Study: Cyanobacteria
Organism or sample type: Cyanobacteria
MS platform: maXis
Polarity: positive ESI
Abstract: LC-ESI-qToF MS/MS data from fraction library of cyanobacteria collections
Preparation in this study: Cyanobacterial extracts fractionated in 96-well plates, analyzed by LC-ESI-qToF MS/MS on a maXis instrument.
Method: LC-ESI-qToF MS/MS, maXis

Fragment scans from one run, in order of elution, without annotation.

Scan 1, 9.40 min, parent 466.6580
128.952 | 525; 134.998 | 449; 149.024 | 487; 214.018 | 612; 215.084 | 537; 229.187 | 462; 233.120 | 762; 239.993 | 474; 240.882 | 525; 243.281 | 587; 243.936 | 437; 262.872 | 587; 265.961 | 999; 283.177 | 575; 333.940 | 537; 385.239 | 712; 385.297 | 512; 393.274 | 512; 397.801 | 550; 399.255 | 562; 399.311 | 462; 419.855 | 737; 445.231 | 674; 446.229 | 462; 449.499 | 525; 463.305 | 474; 463.787 | 836; 464.278 | 724

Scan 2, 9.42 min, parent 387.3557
123.047 | 182; 139.038 | 237; 153.018 | 732; 179.031 | 554; 179.060 | 237; 191.034 | 576; 192.040 | 508; 193.048 | 229; 205.048 | 999; 205.077 | 250; 206.051 | 220; 219.062 | 381; 219.104 | 216; 233.083 | 186; 246.098 | 186; 261.152 | 199; 287.152 | 237; 289.140 | 453; 303.154 | 343; 304.173 | 203; 317.177 | 390; 331.187 | 305; 334.198 | 199; 345.248 | 199; 346.212 | 199; 385.137 | 186; 385.233 | 902; 385.292 | 186

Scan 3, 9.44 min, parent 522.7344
59.963 | 555; 98.981 | 611; 107.962 | 514; 173.151 | 611; 219.859 | 514; 226.955 | 569; 237.221 | 597; 270.310 | 999; 318.872 | 527; 322.893 | 514; 390.855 | 541; 395.159 | 555; 398.846 | 500; 414.227 | 500; 427.325 | 694; 447.263 | 680; 457.266 | 514; 473.305 | 860; 474.908 | 611; 481.264 | 541; 502.927 | 597; 516.330 | 583; 518.340 | 514; 519.356 | 638; 520.240 | 569; 520.317 | 541; 521.161 | 889; 521.211 | 500

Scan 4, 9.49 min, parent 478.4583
133.088 | 217; 149.100 | 153; 162.057 | 195; 163.143 | 135; 190.086 | 160; 204.101 | 498; 205.108 | 426; 216.935 | 142; 273.253 | 124; 288.935 | 135; 320.298 | 167; 343.133 | 139; 346.940 | 124; 394.877 | 124; 397.206 | 149; 429.441 | 135; 441.302 | 181; 475.281 | 704; 475.352 | 146; 476.191 | 124; 476.285 | 999; 476.352 | 128; 476.804 | 167

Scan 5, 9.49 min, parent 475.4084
97.064 | 236; 119.082 | 193; 173.059 | 215; 175.958 | 193; 200.952 | 188; 201.243 | 253; 204.102 | 999; 205.105 | 413; 222.050 | 253; 226.945 | 435; 242.122 | 231; 242.196 | 188; 272.938 | 220; 273.138 | 215; 273.230 | 258; 352.420 | 210; 387.957 | 220; 392.181 | 210; 415.260 | 253; 434.042 | 204; 436.317 | 231; 443.214 | 226; 446.269 | 258; 459.282 | 193; 472.309 | 215; 473.299 | 193; 473.348 | 263; 473.494 | 204

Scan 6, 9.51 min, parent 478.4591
107.087 | 450; 156.986 | 420; 175.073 | 380; 204.099 | 869; 209.040 | 350; 226.939 | 360; 232.127 | 380; 285.996 | 400; 306.940 | 380; 308.158 | 500; 312.181 | 390; 325.055 | 459; 346.373 | 420; 375.174 | 380; 436.987 | 360; 459.288 | 899; 464.905 | 350; 475.276 | 999; 476.286 | 859; 476.348 | 430

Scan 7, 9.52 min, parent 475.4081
200.964 | 376; 204.100 | 999; 205.108 | 505; 231.131 | 356; 258.237 | 346; 287.236 | 455; 291.148 | 396; 322.181 | 376; 341.101 | 445; 413.279 | 475; 415.256 | 356; 438.260 | 505; 455.259 | 356; 459.275 | 405; 473.103 | 287; 473.303 | 425

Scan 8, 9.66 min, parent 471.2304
116.051 | 301; 127.106 | 98; 128.950 | 96; 129.142 | 105; 131.991 | 127; 157.086 | 100; 159.115 | 103; 163.075 | 98; 166.092 | 141; 172.114 | 999; 173.122 | 196; 174.113 | 105; 189.094 | 127; 200.950 | 155; 265.966 | 213; 268.020 | 275; 269.952 | 98; 286.037 | 194; 288.031 | 158; 374.273 | 105; 394.214 | 103; 401.262 | 103; 404.253 | 103; 431.163 | 139; 468.539 | 447; 469.109 | 98; 469.290 | 602; 469.546 | 301

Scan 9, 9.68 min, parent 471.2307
46.949 | 114; 116.051 | 324; 118.044 | 114; 128.142 | 110; 133.086 | 99; 170.096 | 108; 172.116 | 999; 173.123 | 99; 174.111 | 95; 200.948 | 112; 207.135 | 103; 210.118 | 110; 265.970 | 128; 267.223 | 123; 271.022 | 97; 275.109 | 112; 286.031 | 172; 308.326 | 117; 311.047 | 128; 383.168 | 108; 439.274 | 106; 455.273 | 95; 467.537 | 99; 468.344 | 99; 468.543 | 482; 469.292 | 586; 469.376 | 161; 469.536 | 192

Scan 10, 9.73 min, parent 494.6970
129.987 | 362; 133.953 | 477; 196.086 | 442; 216.930 | 575; 220.925 | 416; 226.951 | 734; 242.302 | 548; 244.298 | 371; 262.189 | 460; 270.316 | 663; 286.802 | 354; 302.869 | 362; 362.928 | 716; 400.378 | 424; 424.258 | 362; 424.889 | 354; 429.264 | 424; 440.359 | 398; 463.281 | 601; 477.300 | 354; 477.544 | 389; 478.540 | 398; 479.350 | 362; 491.215 | 345; 491.264 | 451; 492.289 | 504; 492.543 | 831; 492.572 | 999

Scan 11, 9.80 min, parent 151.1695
72.007 | 47; 94.061 | 46; 106.066 | 64; 118.062 | 58; 120.078 | 132; 121.084 | 57; 134.094 | 242; 135.102 | 999; 136.066 | 51; 136.103 | 36

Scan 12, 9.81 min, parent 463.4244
135.084 | 979; 158.962 | 961; 189.091 | 730; 211.206 | 749; 214.248 | 787; 215.084 | 845; 227.954 | 692; 242.280 | 730; 245.125 | 787; 280.874 | 692; 394.218 | 884; 424.995 | 673; 437.228 | 922; 449.103 | 749; 459.724 | 787; 461.162 | 768; 461.265 | 999

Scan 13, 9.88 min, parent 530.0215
107.966 | 597; 158.962 | 573; 169.194 | 536; 174.014 | 463; 175.139 | 500; 188.102 | 658; 189.086 | 609; 207.137 | 536; 217.968 | 463; 261.132 | 573; 265.174 | 548; 293.148 | 500; 314.241 | 573; 324.005 | 500; 325.059 | 597; 395.222 | 585; 455.327 | 609; 486.468 | 475; 519.908 | 597; 521.874 | 548; 522.861 | 634; 526.291 | 475; 527.275 | 512; 527.307 | 500; 527.388 | 938; 527.521 | 463; 527.837 | 561; 528.391 | 999

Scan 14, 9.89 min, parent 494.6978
144.072 | 27; 175.055 | 28; 176.067 | 37; 210.011 | 32; 218.117 | 69; 226.949 | 69; 254.142 | 37; 269.298 | 27; 270.318 | 46; 278.721 | 26; 290.931 | 28; 294.936 | 43; 362.928 | 45; 364.176 | 29; 375.128 | 29; 380.869 | 29; 383.238 | 28; 414.264 | 28; 430.918 | 32; 447.768 | 31; 448.665 | 35; 451.206 | 26; 485.898 | 28; 489.413 | 29; 492.208 | 26; 492.288 | 47; 492.348 | 999; 492.544 | 52

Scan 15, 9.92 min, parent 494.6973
124.074 | 30; 156.984 | 29; 158.963 | 49; 173.080 | 29; 184.885 | 27; 190.091 | 36; 209.032 | 33; 218.118 | 118; 219.123 | 42; 226.953 | 177; 240.012 | 32; 242.281 | 60; 263.233 | 32; 288.916 | 28; 310.875 | 29; 356.899 | 28; 416.473 | 30; 417.245 | 28; 438.786 | 37; 447.380 | 38; 455.311 | 30; 458.117 | 28; 460.770 | 29; 471.812 | 28; 489.523 | 30; 491.243 | 32; 492.346 | 999; 493.153 | 29

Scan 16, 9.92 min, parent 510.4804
119.078 | 315; 120.990 | 346; 156.989 | 284; 158.090 | 353; 158.962 | 369; 226.945 | 315; 232.140 | 346; 254.138 | 400; 260.885 | 300; 276.149 | 353; 289.920 | 307; 308.875 | 338; 349.045 | 292; 372.166 | 346; 373.215 | 430; 380.275 | 323; 381.797 | 330; 426.247 | 315; 444.745 | 346; 464.184 | 353; 499.365 | 346; 499.886 | 522; 507.331 | 415; 507.807 | 553; 508.292 | 392; 508.323 | 784; 508.575 | 999; 508.883 | 338

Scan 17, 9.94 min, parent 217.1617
129.111 | 661; 139.070 | 599; 174.126 | 999; 178.016 | 569; 215.132 | 630

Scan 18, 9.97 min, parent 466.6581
141.957 | 679; 145.068 | 506; 158.964 | 506; 208.989 | 600; 239.196 | 626; 242.284 | 999; 265.964 | 573; 271.317 | 466; 329.245 | 612; 339.853 | 479; 340.389 | 533; 375.197 | 466; 381.028 | 533; 383.125 | 533; 384.212 | 479; 387.863 | 519; 397.232 | 999; 463.285 | 706; 463.780 | 612; 464.304 | 399; 464.331 | 546

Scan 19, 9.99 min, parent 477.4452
153.057 | 835; 156.102 | 819; 172.074 | 721; 172.113 | 622; 177.124 | 770; 185.058 | 590; 222.145 | 835; 229.094 | 573; 283.250 | 672; 289.178 | 606; 307.236 | 999; 333.391 | 573; 345.237 | 754; 365.194 | 770; 367.181 | 672; 374.307 | 819; 413.288 | 573; 425.253 | 737; 446.791 | 754; 459.287 | 590; 459.331 | 819; 474.097 | 508; 474.140 | 770; 475.107 | 885; 475.163 | 688; 475.284 | 639

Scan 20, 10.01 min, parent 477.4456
95.087 | 628; 118.049 | 528; 133.084 | 657; 153.052 | 571; 155.085 | 999; 174.108 | 557; 198.058 | 628; 289.111 | 514; 313.167 | 699; 365.202 | 557; 386.857 | 557; 399.256 | 599; 411.293 | 585; 417.290 | 500; 430.866 | 528; 434.338 | 557; 441.286 | 585; 459.291 | 713; 474.366 | 799; 474.813 | 657; 475.105 | 599; 475.319 | 927; 475.413 | 428

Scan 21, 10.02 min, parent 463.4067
129.983 | 903; 189.092 | 807; 213.041 | 999; 227.957 | 749; 232.128 | 807; 242.280 | 634; 243.940 | 749; 246.198 | 730; 337.181 | 576; 350.936 | 711; 352.806 | 922; 455.332 | 864; 461.159 | 903; 461.283 | 691; 461.715 | 922

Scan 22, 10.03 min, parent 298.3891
89.035 | 455; 133.093 | 577; 158.208 | 544; 184.886 | 999; 240.234 | 710; 252.874 | 400; 259.143 | 455; 265.216 | 444; 279.147 | 422; 283.177 | 544; 284.203 | 488

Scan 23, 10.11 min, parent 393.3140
107.050 | 963; 158.967 | 981; 159.113 | 727; 226.950 | 636; 265.972 | 817; 306.888 | 836; 308.893 | 672; 313.177 | 799; 334.316 | 908; 346.792 | 690; 358.243 | 999; 365.316 | 799; 390.256 | 654; 391.205 | 908

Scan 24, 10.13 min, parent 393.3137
149.019 | 581; 153.049 | 513; 171.064 | 634; 215.920 | 634; 265.139 | 594; 271.088 | 702; 271.137 | 567; 306.892 | 540; 311.110 | 567; 315.163 | 689; 337.156 | 540; 349.280 | 513; 362.685 | 661; 391.194 | 999; 391.222 | 581

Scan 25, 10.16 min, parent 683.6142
148.062 | 592; 158.961 | 949; 213.077 | 629; 216.177 | 555; 226.959 | 518; 227.138 | 494; 270.983 | 592; 288.922 | 518; 314.185 | 531; 315.085 | 469; 315.923 | 678; 334.930 | 531; 345.219 | 926; 347.163 | 531; 362.992 | 494; 421.234 | 642; 422.219 | 580; 424.303 | 481; 441.888 | 481; 466.529 | 469; 480.906 | 506; 502.516 | 531; 520.585 | 999; 525.185 | 592; 530.442 | 494; 611.563 | 531; 650.846 | 494; 662.502 | 518

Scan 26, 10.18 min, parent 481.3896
111.037 | 566; 158.962 | 488; 167.112 | 711; 222.139 | 488; 243.865 | 477; 255.176 | 422; 256.255 | 455; 256.299 | 455; 265.965 | 488; 267.280 | 577; 269.105 | 589; 289.090 | 433; 314.280 | 455; 342.963 | 500; 343.133 | 466; 343.221 | 522; 363.189 | 477; 411.231 | 488; 411.723 | 455; 441.290 | 855; 468.830 | 500; 474.309 | 622; 477.334 | 533; 478.317 | 999; 478.787 | 555; 479.230 | 611; 479.266 | 522; 479.329 | 977

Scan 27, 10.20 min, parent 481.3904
117.095 | 585; 151.067 | 585; 171.060 | 585; 227.963 | 628; 242.292 | 756; 274.132 | 571; 279.888 | 571; 318.981 | 528; 345.318 | 613; 349.089 | 514; 412.289 | 500; 413.269 | 913; 414.267 | 442; 415.900 | 613; 433.227 | 456; 434.233 | 514; 441.292 | 999; 442.289 | 685; 445.794 | 571; 457.857 | 742; 464.518 | 571; 479.339 | 399

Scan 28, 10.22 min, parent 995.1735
209.042 | 112; 224.974 | 93; 226.950 | 102; 231.058 | 75; 275.059 | 86; 294.939 | 75; 362.931 | 77; 365.094 | 75; 380.946 | 84; 385.886 | 99; 405.012 | 75; 433.868 | 73; 456.223 | 71; 473.323 | 82; 518.017 | 77; 519.925 | 71; 522.591 | 999; 523.598 | 379; 524.608 | 177; 526.119 | 80; 529.396 | 75; 565.207 | 91; 676.437 | 86; 701.174 | 79; 728.319 | 95; 797.186 | 71; 876.977 | 79; 991.603 | 75

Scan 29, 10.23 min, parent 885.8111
158.960 | 87; 165.014 | 89; 226.950 | 214; 226.988 | 93; 261.187 | 87; 265.965 | 85; 270.979 | 107; 301.146 | 83; 333.101 | 79; 353.666 | 113; 367.182 | 83; 413.267 | 594; 414.272 | 376; 427.164 | 97; 432.225 | 91; 452.369 | 97; 494.562 | 807; 495.298 | 999; 495.571 | 366; 496.303 | 479; 496.565 | 117; 497.304 | 192; 498.928 | 87; 514.329 | 93; 581.190 | 77; 719.882 | 91; 760.825 | 113; 882.675 | 77

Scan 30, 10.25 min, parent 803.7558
161.059 | 36; 174.032 | 35; 226.953 | 119; 237.056 | 31; 262.201 | 50; 301.139 | 144; 303.156 | 34; 385.208 | 33; 410.472 | 86; 412.278 | 38; 413.266 | 999; 414.269 | 226; 431.275 | 35; 432.917 | 36; 447.899 | 33; 466.529 | 33; 479.237 | 31; 488.797 | 31; 521.316 | 31; 522.585 | 37; 534.285 | 33; 550.340 | 32; 555.159 | 35; 588.409 | 43; 599.918 | 31; 727.500 | 41; 733.528 | 35; 801.502 | 32

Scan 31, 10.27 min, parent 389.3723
93.033 | 416; 115.138 | 446; 149.024 | 999; 150.021 | 643; 167.035 | 689; 192.041 | 953; 193.044 | 552; 205.049 | 704; 265.877 | 401; 342.901 | 477; 347.221 | 552; 387.096 | 522

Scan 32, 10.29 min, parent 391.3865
107.072 | 21; 149.018 | 35; 167.034 | 21; 192.040 | 33; 193.047 | 41; 205.049 | 41; 267.274 | 31; 279.157 | 50; 280.157 | 32; 306.909 | 20; 389.166 | 32; 389.268 | 999

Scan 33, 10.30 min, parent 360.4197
158.963 | 737; 184.887 | 255; 226.952 | 999; 231.086 | 261; 268.303 | 402; 275.085 | 342; 321.246 | 328; 348.272 | 282; 358.189 | 382

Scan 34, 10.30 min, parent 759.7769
129.987 | 54; 134.998 | 51; 136.115 | 50; 162.045 | 55; 197.982 | 54; 226.953 | 95; 268.968 | 49; 294.930 | 46; 295.151 | 49; 353.988 | 58; 391.282 | 999; 392.284 | 236; 392.343 | 51; 393.289 | 104; 401.956 | 50; 417.863 | 55; 423.728 | 56; 425.258 | 50; 522.533 | 59; 533.332 | 56; 582.971 | 51; 585.327 | 66; 649.455 | 51; 656.772 | 53; 689.808 | 47; 702.455 | 50; 757.460 | 127; 757.567 | 80

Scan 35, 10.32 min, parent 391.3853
120.983 | 44; 149.022 | 54; 158.962 | 29; 167.032 | 57; 167.050 | 38; 179.042 | 38; 182.077 | 31; 192.040 | 92; 193.048 | 62; 220.946 | 36; 226.958 | 56; 242.903 | 49; 257.122 | 30; 257.272 | 31; 262.127 | 32; 279.158 | 79; 280.155 | 48; 304.151 | 34; 306.895 | 32; 307.171 | 30; 324.310 | 30; 339.113 | 29; 346.785 | 33; 353.277 | 30; 361.182 | 43; 372.293 | 44; 389.175 | 80; 389.267 | 999

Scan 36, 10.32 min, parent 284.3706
100.959 | 419; 215.879 | 440; 218.930 | 408; 266.281 | 999; 268.147 | 440; 269.226 | 473; 282.280 | 795

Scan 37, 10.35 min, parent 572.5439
150.147 | 240; 174.124 | 197; 176.115 | 211; 201.947 | 245; 202.121 | 466; 220.139 | 240; 230.110 | 197; 241.179 | 202; 248.125 | 307; 249.134 | 216; 251.137 | 197; 267.138 | 264; 269.171 | 226; 317.171 | 317; 318.179 | 259; 319.178 | 240; 400.247 | 379; 401.243 | 235; 437.877 | 230; 460.264 | 226; 527.394 | 202; 529.947 | 326; 535.389 | 226; 552.933 | 230; 567.372 | 240; 569.315 | 999; 569.361 | 331; 570.310 | 384

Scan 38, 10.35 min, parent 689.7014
119.085 | 336; 129.983 | 365; 158.961 | 375; 185.890 | 384; 198.955 | 442; 216.924 | 355; 226.955 | 999; 256.083 | 451; 257.097 | 413; 265.965 | 384; 266.943 | 394; 288.111 | 346; 420.908 | 365; 422.890 | 423; 434.893 | 336; 510.285 | 404; 551.881 | 365; 557.895 | 355; 566.893 | 404; 605.408 | 346; 620.420 | 375; 627.520 | 365; 670.990 | 365; 672.506 | 423; 686.438 | 365; 687.389 | 557; 687.443 | 634; 687.497 | 432

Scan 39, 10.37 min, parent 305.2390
112.119 | 427; 157.975 | 427; 205.055 | 447; 238.913 | 531; 263.088 | 437; 276.186 | 416; 303.106 | 687; 303.141 | 999; 305.236 | 479

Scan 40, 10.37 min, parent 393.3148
90.974 | 620; 149.019 | 681; 265.106 | 817; 309.161 | 606; 317.130 | 575; 317.215 | 681; 327.104 | 726; 348.785 | 590; 390.265 | 999; 391.192 | 439; 391.283 | 999

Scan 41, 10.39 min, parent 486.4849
135.005 | 365; 196.047 | 374; 226.951 | 704; 247.201 | 426; 265.955 | 313; 301.164 | 547; 317.899 | 313; 318.126 | 443; 331.121 | 330; 331.173 | 400; 335.131 | 365; 353.282 | 321; 359.328 | 426; 361.114 | 391; 374.225 | 999; 417.148 | 382; 421.193 | 408; 447.137 | 339; 447.253 | 321; 448.256 | 391; 452.246 | 565; 454.318 | 599; 483.282 | 382; 483.525 | 391; 484.278 | 382; 484.309 | 608

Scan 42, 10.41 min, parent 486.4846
135.082 | 569; 140.142 | 594; 179.178 | 581; 188.097 | 657; 200.961 | 581; 210.115 | 581; 216.922 | 493; 248.147 | 632; 250.063 | 518; 262.103 | 594; 265.258 | 556; 288.932 | 594; 317.956 | 518; 372.143 | 594; 374.229 | 936; 381.176 | 505; 414.292 | 632; 415.861 | 581; 419.317 | 480; 425.274 | 569; 441.345 | 531; 442.302 | 543; 448.267 | 581; 471.302 | 620; 474.496 | 632; 480.444 | 784; 483.246 | 999; 484.302 | 759

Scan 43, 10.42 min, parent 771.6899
135.079 | 243; 158.964 | 841; 175.070 | 299; 198.961 | 226; 213.942 | 260; 226.951 | 999; 241.095 | 344; 253.878 | 288; 265.955 | 231; 292.968 | 294; 294.939 | 260; 305.177 | 299; 315.095 | 226; 362.921 | 373; 422.260 | 231; 430.912 | 542; 494.582 | 288; 498.901 | 615; 498.954 | 237; 560.949 | 231; 566.883 | 688; 587.332 | 226; 599.425 | 237; 635.877 | 231; 673.760 | 226; 729.174 | 248; 767.508 | 277; 769.499 | 389

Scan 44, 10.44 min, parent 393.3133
149.021 | 912; 182.082 | 445; 206.047 | 391; 239.186 | 423; 306.288 | 391; 390.263 | 999; 391.099 | 456; 391.193 | 456; 391.288 | 413; 391.322 | 456

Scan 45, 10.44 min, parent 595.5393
139.065 | 774; 159.110 | 943; 161.058 | 563; 170.083 | 521; 173.072 | 718; 184.887 | 605; 214.093 | 577; 252.876 | 563; 254.881 | 802; 303.145 | 633; 315.109 | 647; 325.971 | 718; 357.143 | 521; 362.928 | 704; 425.184 | 619; 515.304 | 549; 525.298 | 577; 525.393 | 577; 526.290 | 549; 588.393 | 661; 592.357 | 521; 593.341 | 549; 593.432 | 999; 593.483 | 816

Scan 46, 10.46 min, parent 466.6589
177.109 | 278; 211.042 | 260; 241.123 | 284; 265.956 | 563; 298.088 | 236; 308.203 | 291; 327.928 | 242; 334.228 | 224; 352.813 | 212; 401.309 | 212; 421.847 | 284; 427.279 | 545; 428.287 | 218; 450.348 | 242; 463.362 | 333; 463.773 | 254; 464.264 | 236; 464.301 | 999

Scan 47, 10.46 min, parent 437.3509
149.017 | 546; 155.030 | 702; 181.010 | 843; 217.103 | 656; 221.061 | 702; 239.143 | 687; 239.230 | 577; 279.166 | 734; 320.863 | 999; 379.356 | 546; 403.261 | 859; 432.287 | 562; 434.287 | 827; 435.105 | 593; 435.221 | 624; 435.271 | 656; 435.305 | 562

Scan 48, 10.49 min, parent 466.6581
116.051 | 321; 129.984 | 197; 158.957 | 253; 179.103 | 253; 185.885 | 234; 217.027 | 234; 225.053 | 234; 226.946 | 210; 265.961 | 327; 294.178 | 574; 311.145 | 296; 329.166 | 216; 383.145 | 228; 395.124 | 241; 424.262 | 234; 427.280 | 999; 434.234 | 216; 463.776 | 401; 464.302 | 524; 464.764 | 296

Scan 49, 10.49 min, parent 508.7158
128.138 | 851; 226.956 | 666; 243.928 | 648; 256.295 | 944; 257.100 | 796; 284.334 | 759; 306.906 | 925; 371.160 | 999; 438.237 | 796; 440.159 | 721; 441.295 | 444; 453.771 | 721; 463.453 | 870; 469.314 | 703; 471.104 | 962; 492.319 | 648; 505.330 | 684; 506.819 | 870

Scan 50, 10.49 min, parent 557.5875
130.153 | 671; 148.040 | 655; 159.125 | 734; 186.083 | 577; 189.081 | 640; 200.077 | 781; 204.170 | 671; 216.922 | 687; 243.950 | 765; 259.076 | 624; 265.959 | 624; 282.331 | 812; 283.258 | 687; 290.002 | 983; 351.160 | 968; 353.068 | 609; 362.930 | 703; 370.197 | 718; 375.846 | 624; 388.236 | 577; 391.118 | 796; 439.758 | 999; 486.298 | 843; 554.367 | 734; 555.299 | 827; 555.391 | 796; 555.447 | 703; 555.862 | 703

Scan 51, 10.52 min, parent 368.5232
184.880 | 692; 201.046 | 864; 210.987 | 999; 322.278 | 692; 366.175 | 538; 366.393 | 672
